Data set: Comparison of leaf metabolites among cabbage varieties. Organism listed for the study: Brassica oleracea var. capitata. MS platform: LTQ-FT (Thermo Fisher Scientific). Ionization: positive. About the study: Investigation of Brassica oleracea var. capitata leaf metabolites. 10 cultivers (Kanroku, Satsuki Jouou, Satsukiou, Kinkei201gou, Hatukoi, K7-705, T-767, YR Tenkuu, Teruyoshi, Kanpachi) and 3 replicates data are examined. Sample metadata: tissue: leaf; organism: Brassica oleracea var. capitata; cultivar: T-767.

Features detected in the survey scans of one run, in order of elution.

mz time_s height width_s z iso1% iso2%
612.289 2657 9.4e3 27 - - -
480.157 2659 1.9e4 84 - - -
493.116 2659 1.4e4 17 - - -
389.111 2661 1.1e4 11 - - -
223.578 2661 9.8e3 28 - - -
1065.636 2661 9.3e3 19 - - -
223.580 2663 8.5e3 17 - - -
1121.732 2665 1.2e4 32 - - -
1140.578 2665 7.3e3 26 - - -
378.018 2665 6.9e3 27 - - -
235.173 2667 9.7e3 28 - - -
726.345 2668 2.5e4 79 - - -
391.284 2668 1.2e4 36 - - -
1000.584 2670 1.2e4 10 - - -
308.000 2672 2.7e4 44 - - -
382.029 2672 2.6e4 10 - - -
327.271 2672 2.3e4 17 - - -
981.974 2672 1.2e4 15 - - -
343.266 2672 8.7e3 21 - - -
463.130 2674 3.0e4 66 - - -
376.021 2674 8.2e3 17 - - -
728.335 2674 5.2e3 22 - - -
826.495 2676 1.8e4 8 - - -
1119.643 2676 7.5e3 11 - - -
359.748 2678 1.1e4 17 - - -
379.045 2678 9.8e3 28 - - -
933.634 2680 1.8e4 23 - - -
545.943 2680 9.7e3 28 - - -
540.593 2682 1.4e4 70 - - -
718.546 2682 1.1e4 15 - - -
382.029 2684 3.2e4 18 - - -
1119.653 2684 1.2e4 41 - - -
727.348 2684 1.2e4 64 - - -
1125.759 2684 8.9e3 23 - - -
753.552 2684 7.0e3 8 - - -
613.459 2684 5.4e3 19 - - -
266.232 2686 2.5e4 15 - - -
309.997 2686 2.0e4 28 - - -
540.621 2686 8.9e3 80 - - -
811.440 2686 5.5e3 20 - - -
932.631 2687 3.3e4 84 - - -
308.000 2687 2.8e4 28 - - -
338.342 2687 9.1e3 7 - - -
981.472 2689 1.3e4 31 - - -
956.622 2689 1.3e4 39 - - -
915.604 2689 8.4e3 34 - - -
959.570 2691 7.2e3 13 - - -
267.172 2693 2.7e4 15 - - -
341.250 2693 7.5e3 20 - - -
810.453 2695 8.5e3 47 - - -
591.498 2696 1.5e4 95 - - -
1125.725 2696 1.2e4 57 - - -
463.130 2698 2.6e4 33 - - -
327.271 2698 2.5e4 22 - - -
981.975 2698 1.3e4 15 - - -
614.485 2700 2.1e4 46 - - -
955.562 2700 6.7e3 24 - - -
382.029 2702 2.7e4 26 - - -
811.903 2702 1.5e4 20 - - -
826.495 2702 1.3e4 13 - - -
609.236 2702 1.0e4 96 - - -
1118.793 2702 7.2e3 15 - - -
775.536 2704 2.1e4 48 - - -
610.274 2706 1.8e4 11 - - -
249.206 2706 1.1e4 13 - - -
937.588 2708 1.5e4 48 1 72 -
954.557 2708 1.2e4 42 - - -
269.812 2708 1.1e4 20 - - -
1139.616 2708 7.7e3 19 - - -
1123.716 2709 2.9e4 142 1 88 -
309.997 2711 2.5e4 19 - - -
1101.767 2711 1.0e4 56 - - -
1120.649 2711 7.6e3 28 - - -
1140.579 2711 7.5e3 48 - - -
519.138 2711 7.0e3 15 - - -
1105.665 2713 9.2e3 32 - - -
235.165 2717 1.4e4 26 - - -
378.018 2717 1.0e4 40 - - -
249.206 2719 1.6e4 22 - - -
545.943 2719 8.4e3 20 - - -
377.050 2719 7.6e3 18 - - -
811.876 2719 6.5e3 30 - - -
381.026 2719 6.3e3 19 - - -
811.440 2719 6.3e3 43 - - -
309.997 2721 1.9e4 13 - - -
776.539 2721 1.0e4 50 - - -
810.955 2721 7.8e3 63 - - -
1142.658 2722 1.3e4 28 - - -
540.604 2722 1.2e4 37 - - -
872.536 2722 8.1e3 15 - - -
378.049 2722 7.5e3 20 - - -
308.000 2724 2.8e4 15 - - -
382.029 2724 2.3e4 9 - - -
1218.772 2724 1.3e4 13 - - -
643.587 2724 1.3e4 17 - - -
359.751 2726 1.1e4 28 - - -
726.345 2728 3.5e4 13 - - -
215.849 2728 8.2e3 11 - - -
1123.535 2728 6.9e3 31 - - -
551.330 2730 9.5e3 32 - - -
382.029 2732 2.4e4 9 - - -
818.914 2732 1.7e4 44 - - -
378.017 2732 9.1e3 15 - - -
1125.758 2732 5.9e3 19 - - -
1140.702 2732 4.5e3 15 - - -
308.000 2734 3.0e4 10 - - -
327.271 2734 2.3e4 17 - - -
463.130 2734 2.1e4 39 - - -
379.044 2734 1.2e4 30 - - -
249.206 2735 1.5e4 11 - - -
143.118 2735 8.1e3 26 - - -
812.417 2737 1.3e4 11 - - -
1139.695 2737 7.9e3 48 - - -
716.597 2737 7.3e3 13 - - -
381.028 2739 7.7e3 11 - - -
611.264 2739 6.3e3 35 - - -
1119.796 2739 6.1e3 13 - - -
828.494 2741 1.4e4 7 - - -
223.578 2741 9.6e3 24 - - -
338.342 2741 8.3e3 15 - - -
728.333 2741 6.7e3 26 - - -
309.997 2743 2.3e4 24 - - -
812.516 2743 1.6e4 11 - - -
308.000 2745 2.6e4 11 - - -
759.468 2745 1.7e4 9 - - -
1125.605 2745 1.4e4 87 - - -
981.973 2745 1.2e4 59 - - -
727.395 2745 7.0e3 50 - - -
609.316 2745 5.1e3 19 - - -
249.206 2747 9.3e3 19 - - -
726.442 2748 2.6e4 13 - - -
716.534 2748 2.0e4 54 1 44 -
1139.572 2748 1.3e4 57 - - -
391.284 2748 9.6e3 35 - - -
810.453 2748 9.1e3 41 - - -
359.745 2750 1.1e4 15 - - -
1106.673 2750 7.6e3 13 - - -
1118.762 2750 7.4e3 20 - - -
376.021 2752 1.7e4 17 - - -
378.018 2752 1.2e4 28 - - -
609.238 2752 9.9e3 28 - - -
727.380 2754 1.2e4 39 - - -
1104.705 2756 1.2e4 60 - - -
812.418 2756 9.7e3 9 - - -
1123.716 2758 3.6e4 57 - - -
541.615 2758 1.6e4 19 - - -
389.112 2758 9.6e3 48 - - -
811.881 2758 8.2e3 18 - - -
380.037 2760 1.9e4 15 - - -
1218.775 2760 9.9e3 29 - - -
727.348 2762 1.7e4 13 - - -
1119.651 2762 1.5e4 42 - - -
327.265 2762 6.5e3 15 - - -
540.621 2763 1.3e4 24 - - -
554.155 2763 9.0e3 42 - - -
628.167 2763 8.3e3 11 - - -
381.027 2763 7.4e3 51 - - -
1102.767 2763 6.7e3 22 - - -
308.000 2765 3.4e4 24 - - -
493.117 2765 1.6e4 75 - - -
235.173 2765 1.1e4 150 - - -
1139.618 2765 7.0e3 15 - - -
551.330 2765 6.5e3 29 - - -
540.604 2765 6.4e3 13 - - -
327.271 2767 2.7e4 26 - - -
718.573 2767 1.6e4 46 - - -
309.997 2769 2.2e4 16 - - -
716.553 2769 1.6e4 35 - - -
551.351 2771 2.9e4 25 - - -
235.165 2771 1.5e4 50 - - -
223.579 2771 1.3e4 15 - - -
378.018 2771 9.7e3 22 - - -
609.236 2772 8.4e3 53 - - -
391.284 2772 8.0e3 16 - - -
378.048 2772 7.9e3 24 - - -
379.029 2774 1.6e4 135 - - -
810.938 2774 1.1e4 79 - - -
958.646 2774 1.1e4 35 - - -
327.271 2776 2.7e4 18 - - -
1102.619 2778 9.0e3 120 - - -
345.282 2780 1.8e4 42 - - -
382.037 2780 4.0e3 15 - - -
382.029 2782 3.1e4 29 - - -
377.047 2782 1.2e4 27 - - -
1104.705 2782 9.7e3 18 - - -
810.956 2782 8.0e3 58 - - -
1123.537 2782 7.9e3 25 - - -
1140.737 2782 6.1e3 20 - - -
726.298 2783 9.9e3 18 - - -
1118.763 2783 9.6e3 38 - - -
718.547 2783 8.3e3 20 - - -
539.619 2785 1.4e4 22 - - -
1101.630 2785 1.3e4 15 - - -
982.475 2785 1.2e4 18 - - -
726.344 2789 3.1e4 36 - - -
308.000 2791 2.8e4 25 - - -
811.401 2791 2.4e4 48 - - -
900.532 2791 1.7e4 9 - - -
810.501 2791 1.4e4 22 - - -
1125.723 2791 1.2e4 50 - - -
378.018 2791 1.1e4 34 - - -
818.914 2792 1.6e4 78 - - -
539.640 2792 1.3e4 16 - - -
1106.671 2792 1.2e4 22 - - -
810.842 2792 6.0e3 22 - - -
482.324 2794 2.2e4 11 - - -
981.472 2794 1.4e4 40 - - -
249.206 2794 1.2e4 16 - - -
628.170 2794 7.4e3 45 - - -
266.232 2798 2.4e4 22 - - -
818.412 2798 1.3e4 11 - - -
716.553 2798 1.0e4 9 - - -
1119.798 2798 8.0e3 9 - - -
811.458 2798 7.1e3 22 - - -
397.382 2803 2.0e4 47 - - -
345.282 2803 1.5e4 20 - - -
1104.706 2803 1.1e4 13 - - -
643.588 2803 8.9e3 31 - - -
327.271 2805 3.0e4 16 - - -
266.232 2805 2.5e4 20 - - -
380.040 2805 2.0e4 16 - - -
391.284 2805 1.2e4 9 - - -
1119.656 2805 1.2e4 59 - - -
1142.658 2805 8.2e3 24 - - -
309.997 2807 2.9e4 15 - - -
1133.742 2807 1.7e4 57 - - -
1121.731 2807 1.3e4 25 - - -
377.047 2807 1.3e4 20 - - -
1139.579 2807 8.0e3 38 - - -
555.183 2807 4.8e3 13 - - -
540.927 2809 8.6e3 42 - - -
554.155 2809 6.8e3 25 - - -
397.383 2818 1.6e4 29 - - -
726.443 2818 1.5e4 9 - - -
1104.703 2818 1.1e4 22 - - -
858.558 2820 6.7e3 18 - - -
345.281 2821 1.8e4 9 - - -
630.191 2821 1.3e4 41 - - -
539.627 2821 1.2e4 23 - - -
611.262 2821 6.9e3 16 - - -
327.271 2823 2.7e4 11 - - -
981.472 2823 1.2e4 9 - - -
269.809 2823 1.1e4 14 - - -
811.880 2823 8.0e3 33 - - -
309.997 2825 2.5e4 14 - - -
391.284 2825 7.7e3 11 - - -
556.173 2827 2.1e4 118 - - -
519.138 2827 1.0e4 25 - - -
1125.762 2827 8.5e3 23 - - -
308.000 2829 3.0e4 25 - - -
311.994 2829 8.9e3 58 - - -
327.271 2830 3.3e4 13 - - -
495.114 2832 2.1e4 21 - - -
345.282 2832 1.8e4 13 - - -
378.018 2832 1.2e4 45 - - -
311.995 2832 9.3e3 18 - - -
1118.792 2832 8.0e3 27 - - -
235.185 2834 9.2e3 12 - - -
628.172 2834 8.4e3 16 - - -
612.289 2836 9.7e3 67 - - -
1124.540 2836 5.8e3 21 - - -
235.165 2837 1.4e4 50 - - -
812.421 2837 1.2e4 29 - - -
382.039 2837 6.5e3 18 - - -
376.022 2839 1.3e4 34 - - -
1118.763 2839 8.5e3 20 - - -
266.233 2841 1.9e4 13 - - -
338.341 2841 1.3e4 43 - - -
359.749 2841 1.1e4 13 - - -
1139.696 2841 8.9e3 18 - - -
308.000 2843 3.0e4 13 - - -
377.046 2843 1.1e4 21 - - -
391.284 2843 9.6e3 7 - - -
382.029 2845 3.0e4 51 - - -
223.575 2845 1.4e4 26 - - -
539.636 2845 1.2e4 34 - - -
397.383 2848 1.0e4 11 - - -
555.174 2850 2.9e4 116 - - -
308.000 2850 2.8e4 7 - - -
269.812 2850 1.2e4 23 - - -
1103.621 2850 8.8e3 11 - - -
327.271 2852 3.4e4 34 - - -
379.045 2853 1.2e4 58 - - -
378.018 2853 1.2e4 23 - - -
309.997 2855 3.1e4 18 - - -
380.037 2855 2.1e4 9 - - -
381.026 2855 7.2e3 25 - - -
382.036 2855 6.1e3 17 - - -
524.371 2857 2.0e4 17 - - -
1495.764 2857 1.7e4 123 - - -
308.000 2859 3.0e4 16 - - -
537.149 2859 1.9e4 54 - - -
266.232 2860 2.7e4 22 - - -
309.997 2862 2.4e4 12 - - -
1142.655 2862 1.4e4 41 - - -
554.154 2862 7.6e3 28 - - -
628.169 2862 6.6e3 21 - - -
856.543 2864 1.9e4 10 1 63 -
359.744 2864 1.6e4 16 - - -
729.368 2864 9.8e3 21 - - -
1102.620 2864 8.3e3 21 - - -
811.440 2864 6.7e3 12 - - -
376.022 2866 1.5e4 22 - - -
540.623 2866 6.5e3 61 - - -
981.473 2867 1.7e4 51 - - -
610.274 2867 1.6e4 9 - - -
1101.767 2867 1.1e4 22 - - -
235.165 2869 2.2e4 29 - - -
345.282 2869 1.7e4 33 - - -
634.453 2869 1.0e4 14 - - -
612.289 2869 9.5e3 26 - - -
308.000 2871 3.0e4 8 - - -
377.047 2871 1.2e4 37 - - -
519.138 2871 8.9e3 37 - - -
378.048 2871 7.8e3 10 - - -
382.039 2871 6.5e3 18 - - -
279.159 2874 1.1e4 9 - - -
1104.703 2874 1.1e4 30 - - -
728.332 2874 6.8e3 26 - - -
1125.724 2876 1.1e4 49 - - -
643.587 2878 1.2e4 60 - - -
235.165 2879 3.3e4 21 - - -
309.997 2879 2.6e4 11 - - -
810.956 2879 7.9e3 37 - - -
590.426 2879 7.7e3 14 - - -
382.029 2881 2.7e4 17 - - -
810.938 2881 1.4e4 62 - - -
609.238 2881 1.2e4 121 - - -
810.338 2881 6.0e3 16 - - -
345.282 2885 1.8e4 16 - - -
641.270 2886 2.1e4 19 - - -
776.232 2886 1.4e4 33 - - -
812.419 2886 1.4e4 27 - - -
377.032 2888 1.9e4 121 - - -
311.994 2888 1.2e4 80 - - -
693.420 2890 3.1e4 14 - - -
710.447 2890 2.7e4 16 - - -
266.232 2890 2.1e4 16 - - -
470.357 2894 1.6e4 71 - - -
430.371 2894 6.9e3 12 - - -
327.271 2895 3.2e4 25 - - -
309.997 2895 2.4e4 16 - - -
1060.681 2895 1.1e4 39 - - -
378.017 2895 9.0e3 7 - - -
554.155 2895 8.8e3 30 - - -
345.282 2897 1.7e4 18 - - -
612.289 2897 1.3e4 25 - - -
463.130 2899 1.6e4 142 - - -
539.624 2899 1.3e4 14 - - -
1102.621 2899 9.0e3 27 - - -
728.332 2899 8.8e3 31 - - -
381.026 2899 7.9e3 21 - - -
1101.633 2901 1.5e4 43 - - -
266.232 2903 2.1e4 18 - - -
981.974 2903 1.5e4 57 - - -
378.019 2904 1.2e4 15 - - -
716.583 2906 2.6e4 16 - - -
628.170 2906 9.8e3 36 - - -
551.853 2908 1.5e4 38 - - -
537.149 2908 1.4e4 23 - - -
729.368 2912 1.1e4 22 - - -
382.029 2913 3.3e4 43 - - -
717.601 2913 1.1e4 50 - - -
376.021 2915 1.6e4 52 - - -
1326.851 2915 1.1e4 13 - - -
378.018 2917 1.4e4 11 - - -
235.186 2917 1.3e4 29 - - -
1102.637 2917 8.8e3 16 - - -
1434.128 2919 1.2e4 18 - - -
1121.732 2919 9.6e3 16 - - -
1139.733 2919 9.4e3 13 - - -
726.449 2919 5.4e3 22 - - -
739.553 2921 1.6e4 52 - - -
727.379 2922 2.2e4 21 - - -
345.282 2922 1.5e4 10 - - -
752.523 2922 1.3e4 45 - - -
1119.659 2922 9.7e3 29 1 66 -
430.371 2922 9.0e3 20 - - -
308.000 2924 3.2e4 18 - - -
266.232 2924 2.1e4 19 - - -
703.213 2924 1.1e4 62 - - -
1325.843 2926 3.0e4 41 1 35 -
1160.735 2926 1.1e4 32 - - -
1432.126 2928 2.9e4 39 1 98 -
1168.195 2928 2.0e4 18 2 94 -
716.509 2928 1.1e4 43 - - -
382.035 2928 5.1e3 20 - - -
541.281 2929 2.9e4 14 - - -
716.597 2929 2.0e4 54 - - -
223.575 2929 1.4e4 20 - - -
1119.641 2929 8.3e3 12 1 77 -
1324.840 2931 3.5e4 49 - - -
382.029 2931 2.8e4 9 - - -
1200.763 2931 1.4e4 16 - - -
716.552 2933 3.0e4 20 1 68 31
1495.745 2933 1.8e4 48 - - -
1101.615 2933 1.5e4 133 - - -
381.040 2933 5.8e3 14 - - -
728.328 2935 8.0e3 14 - - -
495.114 2936 2.4e4 77 - - -
